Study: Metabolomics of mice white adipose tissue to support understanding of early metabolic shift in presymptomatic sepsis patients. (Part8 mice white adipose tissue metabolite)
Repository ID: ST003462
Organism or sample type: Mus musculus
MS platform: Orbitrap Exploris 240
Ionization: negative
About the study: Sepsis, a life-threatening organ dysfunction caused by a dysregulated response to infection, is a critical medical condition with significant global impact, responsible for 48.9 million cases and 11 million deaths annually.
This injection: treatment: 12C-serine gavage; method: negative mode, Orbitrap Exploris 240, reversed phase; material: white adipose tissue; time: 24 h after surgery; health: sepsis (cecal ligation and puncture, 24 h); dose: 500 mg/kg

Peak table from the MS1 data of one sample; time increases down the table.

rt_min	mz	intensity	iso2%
14.43	461.216	4.2e4	-
14.43	289.895	3.7e4	-
14.43	191.946	3.5e4	-
14.43	248.922	3.5e4	-
14.43	328.891	3.1e4	-
14.43	472.198	2.8e4	-
14.43	174.961	2.8e4	-
14.45	219.951	1.1e5	-
14.45	487.170	6.7e4	-
14.45	473.191	5.8e4	-
14.45	444.106	5.8e4	-
14.45	142.929	4.2e4	-
14.45	136.892	3.7e4	-
14.45	410.198	3.5e4	-
14.45	451.808	3.3e4	-
14.45	725.437	3.0e4	-
14.46	312.172	4.6e4	-
14.46	565.097	4.1e4	-
14.46	335.881	3.4e4	-
14.46	186.888	3.2e4	-
14.46	497.156	3.0e4	-
14.47	633.167	7.6e4	-
14.47	575.125	6.4e4	-
14.47	477.141	3.5e4	-
14.47	678.798	2.8e4	-
14.48	102.934	9.4e4	-
14.48	462.878	7.6e4	-
14.48	440.156	6.2e4	-
14.48	297.925	5.0e4	-
14.48	203.074	2.8e4	-
14.49	503.155	4.7e4	-
14.49	147.942	3.6e4	-
14.49	542.180	3.6e4	-
14.49	293.178	3.2e4	-
14.49	218.952	3.0e4	-
14.49	630.764	2.9e4	-
14.50	712.459	5.6e4	-
14.50	321.872	2.9e4	-
14.51	223.951	4.2e4	-
14.51	598.854	4.0e4	-
14.51	189.940	3.4e4	-
14.51	178.904	3.3e4	-
14.51	324.846	3.1e4	-
14.52	617.768	4.1e4	-
14.52	172.831	3.8e4	-
14.52	306.908	3.4e4	-
14.52	167.924	2.8e4	-
14.52	342.825	2.8e4	-
14.52	220.945	2.7e4	-
14.53	417.849	4.1e4	-
14.53	488.808	3.2e4	-
14.53	561.865	2.7e4	-
14.54	319.890	3.8e4	-
14.54	189.889	2.7e4	-
14.55	372.901	4.4e4	-
14.55	155.897	3.9e4	-
14.55	266.896	3.8e4	-
14.55	418.846	3.2e4	-
14.55	256.921	3.1e4	-
14.55	176.949	3.0e4	-
14.55	130.984	2.9e4	-
14.55	179.903	2.7e4	-
14.55	100.953	2.7e4	-
14.57	102.934	7.6e4	-
14.57	238.858	3.4e4	-
14.57	154.974	3.3e4	-
14.57	191.843	3.1e4	-
14.57	186.888	2.9e4	-
14.58	219.950	1.3e5	-
14.58	318.891	3.3e4	-
14.58	348.839	2.7e4	-
14.59	404.954	3.2e4	-
14.59	204.974	2.9e4	-
14.59	591.761	2.6e4	-
14.60	131.944	4.3e4	-
14.60	186.934	4.3e4	-
14.60	216.870	3.2e4	-
14.60	159.947	3.0e4	-
14.60	292.883	2.7e4	-
14.60	328.891	2.7e4	-
14.61	522.777	3.4e4	-
14.62	251.915	3.9e4	-
14.62	285.853	3.1e4	-
14.62	790.697	2.7e4	-
14.63	231.871	4.0e4	-
14.63	355.849	3.2e4	-
14.63	128.871	3.0e4	-
14.63	102.957	2.7e4	-
14.64	176.949	3.8e4	-
14.64	189.889	3.3e4	-
14.64	221.842	2.9e4	-
14.65	756.740	4.0e4	-
14.65	214.880	3.3e4	-
14.65	138.899	2.9e4	-
14.66	251.938	4.0e4	-
14.66	544.818	3.7e4	-
14.66	344.864	3.4e4	-
14.66	744.784	3.2e4	-
14.66	320.834	3.1e4	-
14.66	256.920	2.8e4	-
